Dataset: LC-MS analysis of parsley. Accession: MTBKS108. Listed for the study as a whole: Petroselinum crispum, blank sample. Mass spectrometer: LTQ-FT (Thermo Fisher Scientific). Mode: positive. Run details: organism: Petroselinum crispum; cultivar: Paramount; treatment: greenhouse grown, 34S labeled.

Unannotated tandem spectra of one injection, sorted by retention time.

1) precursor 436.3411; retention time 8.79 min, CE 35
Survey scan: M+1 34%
149.0654;109
391.1527;999
417.8011;22
419.0102;28

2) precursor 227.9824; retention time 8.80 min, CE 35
186.9364;999
209.1501;45
210.0777;59
211.2481;21

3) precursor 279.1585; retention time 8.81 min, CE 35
149.0355;294
166.8618;61
202.8485;26
204.7950;999
218.8110;27
221.1828;26
222.8348;26
233.0618;60
237.8115;106
251.1100;41
261.0364;145

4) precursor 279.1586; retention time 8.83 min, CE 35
149.0112;328
166.8394;63
204.8448;999
207.1665;24
219.9712;29
233.0577;25
237.8243;104
251.1920;29
260.8503;75

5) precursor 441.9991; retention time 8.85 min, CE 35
310.1617;311
315.2249;739
367.7704;800
383.1775;999
400.8146;682
422.3369;459
423.8940;583

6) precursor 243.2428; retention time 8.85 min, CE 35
113.8750;33
134.9909;68
141.9425;33
143.0781;40
147.0485;44
165.0394;49
171.9082;30
173.1201;58
196.9556;77
198.2196;999
199.1513;39
200.9569;24
201.9530;271
213.1787;24
215.1144;101
220.0553;38
225.0445;831
226.0504;73
228.0632;35

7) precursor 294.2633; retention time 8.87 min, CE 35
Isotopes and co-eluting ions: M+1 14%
248.9829;999
252.9273;32
276.0367;30

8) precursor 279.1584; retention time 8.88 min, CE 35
149.0518;175
166.9444;71
203.1245;36
204.8416;999
223.0981;21
237.9155;51
250.8864;27
261.0780;127

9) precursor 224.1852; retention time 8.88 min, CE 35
178.0553;51
182.9081;999
196.1478;45
200.8628;56
207.0523;776
208.0416;162

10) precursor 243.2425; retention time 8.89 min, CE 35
116.0333;23
143.8819;24
165.1209;38
171.1045;29
180.9374;21
182.8809;38
185.0709;60
197.1127;67
198.1484;999
199.1745;95
201.8965;265
206.9826;41
215.0892;99
225.0963;731

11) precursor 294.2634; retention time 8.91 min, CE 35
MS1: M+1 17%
248.9875;999
252.8566;26
276.0008;39

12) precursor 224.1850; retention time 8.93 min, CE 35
178.0265;93
182.8975;999
200.8662;49
205.9100;72
207.0675;811
208.1189;206

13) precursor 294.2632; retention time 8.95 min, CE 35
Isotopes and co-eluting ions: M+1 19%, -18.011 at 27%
172.9989;31
249.0041;999
253.0093;27
276.0933;31

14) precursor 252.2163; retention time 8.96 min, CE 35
150.9383;46
194.1385;28
195.8290;42
207.0960;999
210.9471;164
228.9412;27
234.1013;208
235.0606;66
238.1988;22

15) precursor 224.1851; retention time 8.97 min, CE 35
165.1087;21
178.0425;64
182.8878;999
196.0944;32
200.8341;59
206.2393;157
207.0471;590
208.1085;192

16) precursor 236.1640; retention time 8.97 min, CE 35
150.9904;103
165.9574;999
180.0834;36
189.9898;20
218.0165;23
221.2315;26

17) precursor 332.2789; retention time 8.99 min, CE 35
213.0027;51
255.0146;116
256.0405;230
259.7884;237
269.0020;112
273.1074;51
286.0291;59
287.2566;90
290.8312;978
305.8989;38
313.8506;999

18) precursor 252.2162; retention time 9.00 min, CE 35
151.0674;85
176.0801;23
207.1093;999
211.0410;183
228.7684;29
233.9613;175
234.8645;54

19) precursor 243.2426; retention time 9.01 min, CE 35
124.0711;43
128.9312;28
134.9964;76
141.8818;71
145.0030;43
147.0178;48
153.0397;53
157.9563;26
161.1627;21
171.0652;47
173.0779;24
183.1494;59
185.1208;50
186.8900;46
188.1049;52
196.1598;31
196.9845;159
198.2023;742
199.0416;73
200.8804;228
201.9659;169
203.8190;44
211.9359;44
215.0523;304
216.2099;24
225.1749;999
226.0214;44
227.9731;21

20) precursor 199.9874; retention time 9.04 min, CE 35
158.8697;999
182.0360;25
183.0675;38

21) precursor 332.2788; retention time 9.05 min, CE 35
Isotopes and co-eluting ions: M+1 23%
96.9746;94
135.0942;155
141.9582;94
175.1641;185
211.1844;102
212.1201;94
227.0400;285
230.1856;190
244.1783;147
253.9203;85
255.0645;274
255.9729;277
269.1642;163
272.0959;190
273.0488;293
286.9416;619
289.7189;306
291.1613;328
295.8227;129
301.7028;94
313.9694;999
315.0499;822

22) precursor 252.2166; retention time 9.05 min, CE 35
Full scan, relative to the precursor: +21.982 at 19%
151.0016;80
207.1112;999
211.0037;126
233.9229;159
235.1033;60

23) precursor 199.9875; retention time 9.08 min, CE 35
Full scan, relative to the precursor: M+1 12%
83.0176;22
158.9121;999
182.0140;33
182.9810;32

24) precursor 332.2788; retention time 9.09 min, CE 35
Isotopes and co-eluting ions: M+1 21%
98.9609;25
143.0067;26
179.1898;24
203.1631;45
237.8449;24
247.1055;24
253.0388;27
254.1237;44
260.2444;62
271.6959;35
285.6833;29
287.0740;172
287.7742;72
289.2322;26
290.8798;151
291.8472;78
296.1875;86
297.1385;58
306.7044;44
308.7927;38
313.8381;999
315.1309;86

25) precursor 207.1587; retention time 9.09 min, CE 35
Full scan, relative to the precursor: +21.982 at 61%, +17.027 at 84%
89.0019;263
106.9884;27
123.1374;29
131.0903;55
133.0793;556
137.1118;22
145.0365;426
146.9179;30
149.1229;29
151.0303;999
161.0740;22
165.9216;42
176.1716;29
177.1576;23
179.0703;22
189.1241;299
191.0464;23

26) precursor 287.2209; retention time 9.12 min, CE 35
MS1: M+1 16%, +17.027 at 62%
107.1293;97
124.9743;118
165.0544;152
175.0035;267
176.1422;218
176.9388;89
187.1948;196
189.0942;177
198.9583;96
201.1064;152
202.0536;259
203.0082;759
206.1031;80
212.9942;89
222.9950;621
224.1070;173
225.0327;905
227.1082;258
228.1844;89
229.2786;132
231.2280;122
241.1075;244
242.1014;89
246.0465;223
268.2630;999
269.1085;736
269.9608;172
271.8806;155

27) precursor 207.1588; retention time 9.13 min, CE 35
89.0440;206
106.9952;27
119.1027;21
131.1227;49
133.0428;400
144.9730;307
151.0284;999
161.0121;38
165.0516;27
165.9824;20
176.0522;26
179.0108;42
189.0765;169

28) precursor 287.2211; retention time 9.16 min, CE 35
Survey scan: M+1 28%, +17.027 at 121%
98.9861;46
109.0612;59
110.9038;189
114.9261;34
123.0409;59
130.8787;67
132.9359;60
160.9146;230
174.9548;323
183.9332;57
189.2093;50
199.0374;124
201.0914;67
201.8915;69
203.0168;707
217.0866;79
222.7495;212
224.8639;344
241.0705;216
243.1171;125
245.0592;110
245.9756;685
249.8653;48
254.9993;105
259.9560;156
269.1962;999
270.2231;80
272.0493;71

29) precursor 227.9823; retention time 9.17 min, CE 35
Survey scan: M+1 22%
186.8988;999
191.2032;26
200.0167;21
209.1262;29
210.1850;60
211.1083;21

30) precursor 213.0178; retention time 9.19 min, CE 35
67.0630;28
69.0417;33
84.9470;37
96.9662;49
107.1127;35
111.1209;59
120.8578;30
126.9666;27
128.9765;115
140.9905;62
142.8302;81
149.0117;60
151.0352;44
153.0777;85
154.9990;71
156.9516;39
165.1676;38
166.9343;999
169.0399;127
171.0072;107
171.9955;249
182.8726;38
185.2042;212
192.0996;158
195.1008;974
196.1352;30
198.0137;26
202.0887;45

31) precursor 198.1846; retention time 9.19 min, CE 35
67.0312;147
68.9642;460
78.9113;155
80.9906;513
82.9405;999
84.8992;115
85.9501;234
92.9821;510
95.0042;467
97.0560;894
100.0454;214
104.9513;112
106.0061;110
107.0627;606
111.0706;309
114.0731;421
120.9762;420
124.9468;216
128.1266;216
134.9873;124
151.9830;73
154.9041;178
156.1628;139
157.0114;238
163.1361;128
180.0204;354
181.2037;80
185.9420;75

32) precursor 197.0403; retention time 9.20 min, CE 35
104.9549;999
111.1315;74
119.0136;323
134.8245;93
137.0049;27
141.1597;85
151.0030;187
152.9454;149
156.0460;69
161.1034;54
166.9743;24
169.0845;66
179.0854;549
180.0050;27

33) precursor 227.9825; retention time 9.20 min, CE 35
186.8377;999
193.1887;36
207.2187;22
209.0088;28
209.9716;58
211.0608;38
215.7475;21

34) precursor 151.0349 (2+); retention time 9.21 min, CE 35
109.9741;999
127.8520;40

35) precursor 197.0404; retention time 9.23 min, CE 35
95.0747;30
105.0062;999
112.8972;22
119.0210;343
123.0402;23
133.0116;46
135.0207;61
136.9500;68
139.0809;40
141.0499;46
150.9288;200
152.9655;68
156.0395;59
161.1647;48
169.0740;72
179.0237;453
185.1763;53

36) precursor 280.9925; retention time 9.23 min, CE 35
95.0086;39
123.0543;70
128.0614;30
129.0388;36
163.1906;37
164.9915;129
165.9366;37
167.1048;52
194.8963;66
203.0484;39
208.9043;40
211.1573;95
217.0144;30
221.1642;31
234.9561;331
236.0305;30
237.1718;182
237.9801;43
239.0219;204
239.8972;999
245.1613;174
249.1276;129
253.2632;43
255.0170;38
263.2484;324
264.9969;358
272.9837;61
277.3466;71

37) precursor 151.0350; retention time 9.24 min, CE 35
109.9082;999
127.8509;41

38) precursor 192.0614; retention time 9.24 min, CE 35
58.9263;36
119.0716;299
120.9693;21
124.0634;25
130.0606;25
136.1137;149
144.9273;36
148.9521;36
149.8613;137
151.0032;325
163.9959;999
164.8872;33
169.9470;27
171.1412;608
172.9109;58
174.0263;164
176.9287;75
180.1020;176

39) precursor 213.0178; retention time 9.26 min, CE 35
88.1138;21
96.9972;52
152.8292;100
154.9238;39
159.0502;21
166.9373;999
169.1321;76
172.0221;169
176.9668;63
182.9977;34
191.8686;116
194.1036;57
195.0120;452
195.8903;29
201.0941;26
204.0692;42

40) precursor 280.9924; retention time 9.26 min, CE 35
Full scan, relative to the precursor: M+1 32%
86.9287;70
101.0850;112
107.0882;70
135.1400;147
148.9608;125
162.9414;114
165.0914;366
167.0544;140
193.1025;92
208.2156;69
216.1830;242
222.1870;70
223.0572;109
231.9122;162
235.2082;796
237.1055;246
244.0982;89
245.1057;135
249.2224;235
253.0268;292
259.8397;96
260.7355;77
262.1290;106
263.2795;971
264.1066;255
265.0490;999
268.9423;325
271.7554;88

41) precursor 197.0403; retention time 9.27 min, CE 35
104.9693;999
119.0801;313
136.9923;29
139.1270;26
140.9606;64
150.9962;151
153.0185;115
154.9093;56
155.9813;106
161.1074;36
169.1258;72
179.0807;301
182.1293;26
188.2132;31

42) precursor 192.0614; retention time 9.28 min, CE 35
74.0736;76
90.9622;141
113.0987;100
118.9559;746
120.9383;164
129.9455;100
136.0364;199
146.0022;292
146.9871;328
149.0094;152
150.9699;652
163.9234;999
168.9856;217
172.8174;58
173.8446;344
177.0112;83
180.8422;130

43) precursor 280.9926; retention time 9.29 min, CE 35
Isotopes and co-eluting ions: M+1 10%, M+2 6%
87.9403;20
164.9622;62
187.1017;22
206.0106;21
235.0508;93
237.1294;36
238.0475;26
239.8136;999
245.2882;24
249.1243;24
252.8148;24
257.1035;20
257.8013;35
263.1857;145
264.8515;126
272.0514;21

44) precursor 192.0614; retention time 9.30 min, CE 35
94.0078;51
95.0340;36
97.8739;45
119.0564;92
121.1278;53
135.9835;65
145.9267;96
150.1023;45
150.8653;104
151.9703;34
163.9995;163
169.0020;75
171.1055;999
172.0954;176

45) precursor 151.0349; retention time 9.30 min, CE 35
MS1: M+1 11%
109.9031;999
127.8514;44

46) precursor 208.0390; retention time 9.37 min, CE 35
73.0781;21
112.9589;40
131.1100;486
132.0811;56
133.1638;48
135.0658;28
137.9785;59
146.1481;36
148.9689;55
151.0661;99
151.9971;79
161.9164;254
162.8942;24
163.9562;40
165.1174;27
166.9138;999
176.0424;20
180.1229;40
184.8474;190
187.1384;177
190.0539;56
191.1338;43
195.8770;296
199.0511;47

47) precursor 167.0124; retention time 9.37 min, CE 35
125.8620;999

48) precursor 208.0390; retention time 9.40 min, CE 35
89.0019;50
116.8767;51
131.0876;351
135.0645;30
137.9262;26
144.8357;43
146.1863;48
149.0457;31
151.0471;22
152.0757;73
161.9726;245
164.0788;49
166.9699;999
171.2003;22
178.9590;23
181.0705;21
187.2010;131
190.0410;141
199.2293;29
199.8992;20

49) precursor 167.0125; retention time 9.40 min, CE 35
125.8604;999
146.3590;21

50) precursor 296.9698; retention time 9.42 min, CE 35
182.9539;999
251.0987;165
255.9569;32
268.9282;55
279.1020;42

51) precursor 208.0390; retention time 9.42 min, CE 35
113.1209;49
131.0441;263
132.0588;60
133.1592;21
133.9582;31
135.0308;54
137.9454;33
151.1168;101
152.0395;60
161.8848;143
164.0429;49
166.9408;999
184.9344;72
186.9950;129
189.9645;113
